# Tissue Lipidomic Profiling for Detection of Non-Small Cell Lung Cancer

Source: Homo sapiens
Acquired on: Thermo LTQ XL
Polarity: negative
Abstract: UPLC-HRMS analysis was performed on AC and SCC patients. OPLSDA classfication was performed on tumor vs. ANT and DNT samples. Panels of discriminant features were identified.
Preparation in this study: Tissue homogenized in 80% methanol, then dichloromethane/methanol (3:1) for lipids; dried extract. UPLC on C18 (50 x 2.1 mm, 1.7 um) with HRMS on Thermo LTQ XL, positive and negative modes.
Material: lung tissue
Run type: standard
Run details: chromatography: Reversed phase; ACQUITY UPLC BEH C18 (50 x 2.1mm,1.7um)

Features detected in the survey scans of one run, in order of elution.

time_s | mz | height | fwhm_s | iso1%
753 | 649.554 | 2.1e4 | 11 | -
753 | 129.012 | 2.0e4 | 8 | -
755 | 296.948 | 3.5e4 | 35 | -
755 | 113.018 | 3.4e4 | 11 | -
755 | 159.019 | 3.0e4 | 52 | -
755 | 373.142 | 2.4e4 | 8 | -
755 | 298.958 | 2.3e4 | 15 | -
755 | 127.003 | 2.3e4 | 9 | -
755 | 196.028 | 2.3e4 | 11 | -
755 | 280.990 | 2.2e4 | 21 | -
755 | 203.060 | 1.9e4 | 9 | -
756 | 112.998 | 2.8e4 | 25 | -
756 | 139.050 | 1.9e4 | 8 | -
757 | 437.042 | 2.9e4 | 26 | -
757 | 116.927 | 2.7e4 | 21 | -
757 | 505.100 | 2.3e4 | 19 | -
757 | 176.035 | 2.2e4 | 15 | -
758 | 180.030 | 3.2e4 | 52 | -
758 | 175.062 | 2.6e4 | 15 | -
758 | 225.078 | 2.3e4 | 19 | -
758 | 269.213 | 2.0e4 | 11 | -
758 | 325.956 | 1.9e4 | 9 | -
758 | 187.051 | 1.8e4 | 9 | -
759 | 145.051 | 5.3e4 | 14 | -
759 | 295.082 | 3.4e4 | 29 | -
759 | 215.057 | 3.1e4 | 39 | -
759 | 199.849 | 3.0e4 | 38 | -
759 | 415.110 | 2.6e4 | 18 | -
759 | 125.899 | 2.3e4 | 35 | -
759 | 195.050 | 1.9e4 | 12 | -
760 | 289.013 | 4.0e4 | 32 | -
760 | 362.941 | 3.6e4 | 99 | -
760 | 208.062 | 2.8e4 | 25 | -
760 | 206.072 | 2.4e4 | 13 | -
760 | 193.051 | 2.3e4 | 55 | -
760 | 237.078 | 2.1e4 | 11 | -
762 | 211.062 | 3.0e4 | 42 | -
762 | 169.086 | 2.8e4 | 40 | -
762 | 683.122 | 2.7e4 | 7 | -
762 | 257.842 | 2.4e4 | 7 | -
762 | 130.050 | 2.3e4 | 11 | -
762 | 171.102 | 2.0e4 | 8 | -
762 | 728.532 | 1.9e4 | 7 | -
763 | 143.035 | 3.7e4 | 15 | -
763 | 223.798 | 3.5e4 | 36 | -
763 | 369.121 | 3.0e4 | 27 | -
763 | 125.023 | 2.6e4 | 39 | -
763 | 196.051 | 2.4e4 | 14 | -
763 | 210.078 | 2.0e4 | 7 | -
764 | 131.035 | 5.8e4 | 52 | -
764 | 545.071 | 2.9e4 | 7 | -
764 | 262.979 | 2.9e4 | 72 | -
764 | 212.046 | 2.7e4 | 27 | -
764 | 307.067 | 2.6e4 | 11 | -
764 | 222.042 | 2.5e4 | 13 | -
764 | 147.030 | 2.5e4 | 13 | -
765 | 539.056 | 3.1e4 | 20 | -
765 | 211.882 | 2.8e4 | 25 | -
765 | 442.998 | 2.8e4 | 20 | -
765 | 285.968 | 2.7e4 | 31 | -
765 | 100.932 | 2.4e4 | 7 | -
765 | 327.922 | 2.3e4 | 15 | -
765 | 187.014 | 2.3e4 | 12 | -
765 | 182.954 | 2.1e4 | 20 | -
766 | 135.044 | 2.8e4 | 11 | -
766 | 427.130 | 2.8e4 | 13 | -
766 | 259.934 | 2.7e4 | 47 | -
766 | 327.071 | 2.5e4 | 19 | -
766 | 483.098 | 2.4e4 | 27 | -
767 | 205.025 | 2.7e4 | 18 | -
767 | 121.003 | 2.6e4 | 25 | -
767 | 170.072 | 2.3e4 | 15 | -
769 | 183.004 | 3.1e4 | 16 | -
769 | 143.070 | 2.9e4 | 25 | -
769 | 258.952 | 2.5e4 | 26 | -
769 | 103.039 | 2.4e4 | 9 | -
769 | 144.922 | 2.2e4 | 5 | -
769 | 181.138 | 2.2e4 | 28 | -
769 | 514.894 | 2.1e4 | 8 | -
769 | 124.003 | 1.8e4 | 9 | -
769 | 225.796 | 1.6e4 | 6 | -
770 | 607.042 | 3.1e4 | 11 | -
770 | 219.009 | 2.8e4 | 39 | -
770 | 127.038 | 2.3e4 | 19 | -
770 | 306.938 | 1.9e4 | 11 | -
771 | 507.112 | 3.2e4 | 16 | -
771 | 187.051 | 2.6e4 | 5 | -
771 | 343.125 | 2.5e4 | 7 | -
771 | 294.953 | 2.3e4 | 19 | -
771 | 381.088 | 2.0e4 | 11 | -
772 | 102.956 | 2.5e4 | 26 | -
772 | 147.030 | 2.2e4 | 18 | -
772 | 453.087 | 2.2e4 | 9 | -
772 | 373.142 | 2.1e4 | 12 | -
772 | 387.011 | 2.0e4 | 20 | -
772 | 168.905 | 1.9e4 | 13 | -
773 | 170.046 | 3.3e4 | 11 | -
773 | 528.086 | 3.3e4 | 16 | -
773 | 187.025 | 3.0e4 | 12 | -
773 | 221.800 | 2.4e4 | 36 | -
773 | 379.103 | 2.4e4 | 11 | -
773 | 252.039 | 2.2e4 | 12 | -
775 | 178.993 | 4.0e4 | 45 | -
775 | 255.072 | 3.7e4 | 13 | -
775 | 135.970 | 3.0e4 | 31 | -
775 | 204.030 | 2.9e4 | 55 | -
775 | 193.029 | 2.1e4 | 6 | -
775 | 357.099 | 1.9e4 | 6 | -
776 | 134.987 | 3.1e4 | 59 | -
776 | 168.056 | 3.1e4 | 12 | -
776 | 150.982 | 2.4e4 | 9 | -
776 | 257.968 | 2.1e4 | 7 | -
776 | 156.030 | 1.7e4 | 12 | -
777 | 154.040 | 3.5e4 | 60 | -
777 | 345.062 | 2.9e4 | 21 | -
777 | 185.081 | 2.8e4 | 5 | -
777 | 289.013 | 2.7e4 | 25 | -
777 | 257.842 | 2.4e4 | 9 | -
777 | 167.985 | 2.3e4 | 8 | -
778 | 302.820 | 3.4e4 | 54 | -
778 | 134.894 | 3.0e4 | 27 | -
778 | 254.014 | 2.2e4 | 11 | -
779 | 212.057 | 3.5e4 | 18 | -
779 | 224.057 | 3.3e4 | 26 | -
779 | 112.990 | 3.0e4 | 127 | -
779 | 440.889 | 2.9e4 | 12 | -
779 | 165.030 | 2.8e4 | 51 | -
779 | 173.035 | 2.7e4 | 18 | -
779 | 415.925 | 2.1e4 | 7 | -
779 | 259.934 | 2.1e4 | 11 | -
779 | 249.115 | 1.7e4 | 12 | -
780 | 555.119 | 2.3e4 | 12 | -
780 | 157.086 | 2.2e4 | 8 | -
780 | 561.039 | 2.0e4 | 11 | -
780 | 399.961 | 1.9e4 | 5 | -
782 | 396.113 | 4.2e4 | 18 | -
782 | 135.030 | 2.4e4 | 7 | -
782 | 299.099 | 2.0e4 | 8 | -
783 | 108.019 | 3.8e4 | 41 | -
783 | 175.062 | 3.2e4 | 8 | -
783 | 308.041 | 2.7e4 | 13 | -
783 | 545.071 | 2.7e4 | 9 | -
784 | 118.029 | 2.9e4 | 34 | -
784 | 171.102 | 2.9e4 | 9 | -
784 | 117.054 | 2.5e4 | 40 | -
784 | 134.046 | 2.4e4 | 9 | -
784 | 286.970 | 1.7e4 | 6 | -
785 | 211.062 | 3.1e4 | 31 | -
785 | 177.019 | 3.0e4 | 44 | -
785 | 225.061 | 3.0e4 | 8 | -
785 | 152.064 | 2.6e4 | 63 | -
785 | 153.030 | 2.1e4 | 7 | -
786 | 129.012 | 3.1e4 | 8 | -
786 | 253.093 | 2.9e4 | 16 | -
786 | 189.041 | 2.6e4 | 7 | -
787 | 215.837 | 4.5e4 | 14 | -
787 | 135.055 | 4.1e4 | 55 | -
787 | 487.027 | 3.2e4 | 108 | -
787 | 232.915 | 3.1e4 | 53 | -
787 | 111.019 | 2.8e4 | 21 | -
787 | 327.072 | 2.6e4 | 13 | -
787 | 178.062 | 2.1e4 | 13 | -
789 | 221.082 | 3.2e4 | 34 | -
789 | 192.890 | 2.9e4 | 33 | -
789 | 159.019 | 2.6e4 | 14 | -
789 | 220.062 | 2.6e4 | 36 | -
789 | 273.061 | 2.2e4 | 11 | -
789 | 213.078 | 2.1e4 | 8 | -
789 | 514.894 | 1.7e4 | 11 | -
790 | 295.082 | 3.6e4 | 7 | -
790 | 153.018 | 2.4e4 | 16 | -
791 | 505.099 | 3.6e4 | 18 | -
791 | 125.899 | 2.6e4 | 11 | -
791 | 331.973 | 2.5e4 | 6 | -
792 | 171.834 | 3.7e4 | 83 | -
792 | 159.056 | 2.0e4 | 6 | -
793 | 808.992 | 3.4e4 | 18 | -
793 | 103.039 | 2.9e4 | 20 | -
793 | 249.079 | 2.2e4 | 9 | -
793 | 396.892 | 2.0e4 | 6 | -
794 | 166.040 | 3.5e4 | 11 | -
794 | 136.039 | 3.4e4 | 42 | -
794 | 222.878 | 3.4e4 | 29 | -
794 | 211.882 | 3.3e4 | 18 | -
794 | 432.145 | 3.1e4 | 8 | -
794 | 374.907 | 3.0e4 | 12 | -
794 | 144.045 | 2.5e4 | 9 | -
796 | 337.206 | 4.1e4 | 11 | -
796 | 140.034 | 3.6e4 | 65 | -
796 | 255.844 | 2.8e4 | 11 | -
796 | 201.077 | 2.5e4 | 9 | -
796 | 493.243 | 2.3e4 | 13 | -
797 | 521.094 | 5.5e4 | 26 | -
797 | 217.014 | 4.5e4 | 23 | -
797 | 324.869 | 4.0e4 | 25 | -
797 | 199.849 | 3.8e4 | 19 | -
797 | 320.963 | 3.7e4 | 22 | -
797 | 118.029 | 2.9e4 | 6 | -
797 | 252.845 | 2.8e4 | 9 | -
797 | 180.029 | 2.4e4 | 9 | -
